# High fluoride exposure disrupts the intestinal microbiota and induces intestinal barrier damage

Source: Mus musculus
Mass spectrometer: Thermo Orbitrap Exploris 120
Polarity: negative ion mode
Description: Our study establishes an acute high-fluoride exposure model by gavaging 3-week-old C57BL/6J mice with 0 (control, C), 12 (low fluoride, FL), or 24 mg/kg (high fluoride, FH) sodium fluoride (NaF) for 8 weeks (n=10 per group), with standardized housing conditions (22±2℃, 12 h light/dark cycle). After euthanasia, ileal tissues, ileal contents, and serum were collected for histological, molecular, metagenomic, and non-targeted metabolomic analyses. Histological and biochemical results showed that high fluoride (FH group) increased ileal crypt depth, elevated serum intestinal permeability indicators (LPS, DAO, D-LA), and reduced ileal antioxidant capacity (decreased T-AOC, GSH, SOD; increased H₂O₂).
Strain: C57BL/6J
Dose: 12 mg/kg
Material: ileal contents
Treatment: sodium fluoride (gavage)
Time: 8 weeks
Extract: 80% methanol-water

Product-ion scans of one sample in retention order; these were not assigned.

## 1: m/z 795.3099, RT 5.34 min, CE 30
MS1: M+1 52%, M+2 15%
mz,intensity
117.9284,2
116.9282,100
99.9255,3

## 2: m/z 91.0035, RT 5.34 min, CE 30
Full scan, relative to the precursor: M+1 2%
mz,intensity
44.9981,100

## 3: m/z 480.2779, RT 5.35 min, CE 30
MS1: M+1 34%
mz,intensity
480.2731,100
462.6995,1
412.2501,1
284.2674,1
283.2634,23
255.2305,2
196.0360,2
152.9957,1
96.9598,3

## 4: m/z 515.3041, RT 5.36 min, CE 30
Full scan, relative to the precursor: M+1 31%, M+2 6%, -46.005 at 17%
mz,intensity
515.3016,100
469.2962,1

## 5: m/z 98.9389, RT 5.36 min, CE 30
mz,intensity
98.9389,100
71.0134,1
55.0187,2
45.0003,1

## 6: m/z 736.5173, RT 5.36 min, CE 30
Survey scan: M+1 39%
mz,intensity
736.5167,100
279.2330,1
116.9285,1

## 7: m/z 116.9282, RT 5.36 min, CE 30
mz,intensity
116.9282,100
99.9255,1
73.0293,1

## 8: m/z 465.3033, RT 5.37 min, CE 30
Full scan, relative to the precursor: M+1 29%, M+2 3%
mz,intensity
465.3025,100
96.9599,8

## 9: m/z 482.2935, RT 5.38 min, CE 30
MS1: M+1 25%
mz,intensity
482.2938,100
395.2195,1
255.2320,4
152.9954,3
100.9331,1
96.9601,1

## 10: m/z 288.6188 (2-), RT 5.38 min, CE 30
mz,intensity
481.2792,1
480.2774,2
288.6187,100
176.8598,1
96.9600,3

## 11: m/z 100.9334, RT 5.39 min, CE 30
mz,intensity
101.0243,1
100.9333,100
99.9255,1

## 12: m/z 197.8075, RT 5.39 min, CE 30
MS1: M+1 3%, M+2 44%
mz,intensity
197.8075,100
162.8387,67
160.8418,26

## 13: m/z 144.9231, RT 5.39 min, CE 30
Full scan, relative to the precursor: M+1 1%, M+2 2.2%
mz,intensity
144.9230,2
116.9282,1
101.9336,2
100.9334,100

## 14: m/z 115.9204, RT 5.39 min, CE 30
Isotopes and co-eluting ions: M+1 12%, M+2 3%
mz,intensity
115.9204,100
99.9255,8

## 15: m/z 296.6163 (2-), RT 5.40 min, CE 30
mz,intensity
497.2762,1
496.2722,3
296.6158,100
279.1973,1
134.8945,1
96.9599,3

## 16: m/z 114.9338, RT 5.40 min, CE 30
mz,intensity
114.9338,100
99.9256,2
97.9314,2

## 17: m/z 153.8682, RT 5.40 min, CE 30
mz,intensity
153.8683,100

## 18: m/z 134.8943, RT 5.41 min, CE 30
mz,intensity
134.9216,1
134.9153,1
134.8942,100
134.8677,2

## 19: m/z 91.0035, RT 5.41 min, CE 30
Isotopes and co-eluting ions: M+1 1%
mz,intensity
44.9981,100

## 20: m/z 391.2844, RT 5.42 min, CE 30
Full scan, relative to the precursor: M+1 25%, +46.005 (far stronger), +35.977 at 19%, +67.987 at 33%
mz,intensity
391.4175,1
391.2831,100
391.1790,1
391.1489,1

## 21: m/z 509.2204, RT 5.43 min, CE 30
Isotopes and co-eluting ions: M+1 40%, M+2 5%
mz,intensity
474.2086,3
463.3410,5
391.2855,3
311.2937,3
283.2651,3
281.2882,3
281.2481,100
267.0775,3
227.2008,4
227.0320,5
152.9955,15
140.0116,27
125.8731,3
116.9283,50
100.9332,3
96.9600,19
80.9653,5
78.9589,9

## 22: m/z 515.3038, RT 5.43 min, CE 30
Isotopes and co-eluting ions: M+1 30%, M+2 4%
mz,intensity
515.5031,1
515.4637,1
515.3024,100
515.0997,1

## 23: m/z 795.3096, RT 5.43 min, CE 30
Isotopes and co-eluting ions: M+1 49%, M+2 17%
mz,intensity
391.2843,3
117.9285,2
116.9282,100
99.9255,3

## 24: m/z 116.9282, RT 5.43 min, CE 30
mz,intensity
116.9282,100
99.9255,1

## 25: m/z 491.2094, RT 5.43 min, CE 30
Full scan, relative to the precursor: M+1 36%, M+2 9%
mz,intensity
475.2008,20
474.2000,3
457.1920,4
449.2226,5
447.3099,15
435.2524,3
297.1178,100
279.2328,3
196.0374,3
152.9955,7
118.9257,5
117.9286,8
116.9284,14
102.9316,5
101.9338,5
100.9333,8
96.9596,6
73.0297,3

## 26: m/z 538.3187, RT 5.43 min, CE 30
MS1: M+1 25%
mz,intensity
538.3190,100
493.2104,8
492.2117,1
464.2193,3
451.2820,6
449.2149,1
447.2051,2
446.2091,2
445.1904,1
437.2676,1
310.2863,1
253.2166,1
171.0061,1
152.9955,17
124.0079,1
102.9333,1
80.9651,1
78.9589,2

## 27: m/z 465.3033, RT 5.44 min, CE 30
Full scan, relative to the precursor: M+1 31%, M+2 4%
mz,intensity
465.3026,100
96.9599,8

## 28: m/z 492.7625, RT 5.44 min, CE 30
mz,intensity
475.2012,23
474.2016,96
456.1955,16
448.2222,19
447.3091,14
430.2109,12
297.1182,100
117.9284,40
116.9282,87
101.9334,23
100.9333,45
96.9598,12

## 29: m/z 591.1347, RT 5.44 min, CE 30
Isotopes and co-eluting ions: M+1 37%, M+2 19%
mz,intensity
591.1331,3
573.1264,2
555.1116,2
216.8532,1
201.8586,5
200.8584,100
184.8637,3
100.9334,1
99.9266,1

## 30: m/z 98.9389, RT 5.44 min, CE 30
mz,intensity
98.9389,100
55.0189,1

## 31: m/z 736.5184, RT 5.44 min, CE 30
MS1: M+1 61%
mz,intensity
736.5164,100
279.2313,1
81.8370,4

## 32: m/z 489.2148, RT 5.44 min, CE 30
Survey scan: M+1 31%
mz,intensity
489.2142,100
471.2010,5
453.1937,1
445.3357,1
445.2190,1
427.2054,1
283.1067,2
116.9286,1
114.9339,5
100.9336,1
98.9392,2
96.9691,2

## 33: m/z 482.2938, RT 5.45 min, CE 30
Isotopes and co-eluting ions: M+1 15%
mz,intensity
482.2943,100
395.2785,1
395.2188,7
283.2633,1
255.2323,7
171.0061,1
152.9955,14
100.9332,2
96.9601,2
89.0242,1
78.9589,2

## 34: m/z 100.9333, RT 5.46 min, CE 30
mz,intensity
100.9333,100
99.9257,1

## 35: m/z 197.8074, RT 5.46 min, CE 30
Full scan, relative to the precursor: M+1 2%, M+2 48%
mz,intensity
197.8074,100
162.8387,65
160.8417,25

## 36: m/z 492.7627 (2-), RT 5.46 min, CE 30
mz,intensity
494.3634,14
494.2881,2
475.1983,4
458.1284,1
457.1315,1
449.3274,1
447.3090,3
435.2531,2
297.6162,12
297.1177,31
296.6160,100
279.2319,1
227.3101,1
152.9956,1
116.9280,2

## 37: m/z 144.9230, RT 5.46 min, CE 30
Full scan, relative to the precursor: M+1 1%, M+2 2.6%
mz,intensity
144.9232,1
101.9335,2
100.9333,100

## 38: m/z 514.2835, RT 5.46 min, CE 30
mz,intensity
514.2836,100
155.9361,1
96.9603,1

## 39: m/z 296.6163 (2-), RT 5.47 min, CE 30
mz,intensity
497.2764,1
496.2723,3
296.6159,100
134.8941,1
96.9599,3

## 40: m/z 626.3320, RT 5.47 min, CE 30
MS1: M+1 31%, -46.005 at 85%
mz,intensity
626.3331,2
581.3302,9
580.4214,1
580.3265,100
278.1499,1
180.8896,1
172.0396,2
152.9957,2
116.9287,4

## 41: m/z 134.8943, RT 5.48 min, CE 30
mz,intensity
134.9216,1
134.8942,100
134.8675,2

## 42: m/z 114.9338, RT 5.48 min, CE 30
mz,intensity
114.9338,100
99.9255,2
97.9308,1
41.9986,1

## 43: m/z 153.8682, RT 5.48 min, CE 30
mz,intensity
153.8683,100

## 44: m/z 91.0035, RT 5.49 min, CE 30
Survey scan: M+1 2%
mz,intensity
44.9981,100

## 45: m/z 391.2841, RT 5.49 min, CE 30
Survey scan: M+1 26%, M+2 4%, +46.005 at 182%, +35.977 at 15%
mz,intensity
391.4158,1
391.3873,1
391.2820,100
391.1479,1

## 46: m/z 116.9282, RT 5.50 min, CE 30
mz,intensity
116.9282,100
99.9256,1

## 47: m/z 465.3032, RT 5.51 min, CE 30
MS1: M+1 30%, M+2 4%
mz,intensity
465.3026,100
96.9599,7

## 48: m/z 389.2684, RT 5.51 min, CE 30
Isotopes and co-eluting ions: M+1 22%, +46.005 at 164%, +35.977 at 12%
mz,intensity
389.2676,100
345.2787,1

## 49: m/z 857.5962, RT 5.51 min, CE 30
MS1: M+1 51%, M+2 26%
mz,intensity
466.3069,6
465.3029,100
391.2831,2
279.2321,2
96.9598,1

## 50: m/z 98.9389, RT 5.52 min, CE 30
mz,intensity
99.0085,1
98.9389,100
97.9311,1

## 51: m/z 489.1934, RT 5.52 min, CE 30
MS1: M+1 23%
mz,intensity
472.1932,4
471.1953,100
453.1875,3
445.3336,3
445.2089,3
443.2035,2
427.2011,4
283.1104,4
116.9283,15
114.9338,12
100.9334,10
98.9389,17
96.9696,3

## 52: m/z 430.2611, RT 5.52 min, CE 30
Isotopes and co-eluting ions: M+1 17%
mz,intensity
411.9965,8
392.2886,100
391.2866,13
312.0121,9
310.9973,8
112.8659,7
79.9573,28
69.9970,7

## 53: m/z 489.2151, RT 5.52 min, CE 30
mz,intensity
472.1913,8
471.1929,100
453.1881,2
445.3284,3
445.2064,3
443.2054,2
427.1978,5
283.1092,5
116.9282,18
114.9338,12
100.9334,11
98.9390,17
96.9694,3
96.9604,2

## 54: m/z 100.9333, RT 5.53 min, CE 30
mz,intensity
100.9333,100
99.9255,1

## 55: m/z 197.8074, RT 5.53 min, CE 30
mz,intensity
197.8075,100
162.8387,67
160.8417,27

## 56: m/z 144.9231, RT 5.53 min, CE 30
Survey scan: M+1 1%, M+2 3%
mz,intensity
144.9229,2
101.9334,2
100.9333,100

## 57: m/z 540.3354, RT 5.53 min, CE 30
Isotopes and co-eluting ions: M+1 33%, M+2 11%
mz,intensity
540.3345,100
495.2071,1
494.2108,2
480.3067,1
449.2000,3
448.2064,5
447.2062,1
433.2143,2
432.2230,2
405.2115,1
404.2195,1
301.1355,1
255.2329,2
183.8559,1
152.9957,1
124.0077,1
60.0384,4
60.0343,1

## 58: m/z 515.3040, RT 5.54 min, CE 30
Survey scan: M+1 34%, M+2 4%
mz,intensity
515.3021,100
116.9282,2

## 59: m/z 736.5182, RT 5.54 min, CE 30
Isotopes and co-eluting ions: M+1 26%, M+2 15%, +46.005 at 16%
mz,intensity
736.5164,100
279.2333,1
81.8371,4

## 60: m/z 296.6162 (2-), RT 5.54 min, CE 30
mz,intensity
497.2765,1
496.2727,3
296.6160,100
278.2205,1
134.8944,1
96.9599,3

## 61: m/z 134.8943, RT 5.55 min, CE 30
mz,intensity
134.9217,1
134.8943,100
134.8661,2

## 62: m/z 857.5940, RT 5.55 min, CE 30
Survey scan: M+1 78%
mz,intensity
797.6518,2
577.2837,1
467.3036,1
466.3057,7
465.3032,100
463.3417,1
415.2242,1
392.2867,2
391.2850,5
279.2338,4
241.0114,2
116.9282,2
96.9598,2

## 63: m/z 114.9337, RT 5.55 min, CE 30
mz,intensity
114.9337,100
99.9256,2
97.9314,1

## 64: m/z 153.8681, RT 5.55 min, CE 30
mz,intensity
153.8683,100

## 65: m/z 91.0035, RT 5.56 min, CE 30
mz,intensity
44.9981,100

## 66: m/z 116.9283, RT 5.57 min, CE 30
mz,intensity
116.9282,100
99.9256,1

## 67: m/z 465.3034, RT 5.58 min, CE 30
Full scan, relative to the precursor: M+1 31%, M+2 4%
mz,intensity
465.3026,100
96.9599,7

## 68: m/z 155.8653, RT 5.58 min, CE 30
mz,intensity
155.8653,100

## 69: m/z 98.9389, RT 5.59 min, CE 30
mz,intensity
98.9389,100
55.0188,1

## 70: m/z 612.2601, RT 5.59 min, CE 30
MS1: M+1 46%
mz,intensity
465.2995,1
436.3499,4
435.3471,7
175.0245,5
117.9284,2
117.0191,2
116.9283,100
114.0275,2
113.0242,15
99.0085,1
85.0292,4
75.0087,2

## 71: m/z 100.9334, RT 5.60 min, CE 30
mz,intensity
100.9333,100
99.9257,1

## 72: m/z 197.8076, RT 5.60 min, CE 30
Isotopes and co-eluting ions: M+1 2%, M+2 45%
mz,intensity
197.8075,100
162.8387,64
160.8418,23

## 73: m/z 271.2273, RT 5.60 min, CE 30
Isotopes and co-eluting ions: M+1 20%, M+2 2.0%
mz,intensity
271.2269,100
225.2221,1

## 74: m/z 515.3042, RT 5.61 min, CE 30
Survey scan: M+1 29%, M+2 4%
mz,intensity
515.3027,100
469.2927,1
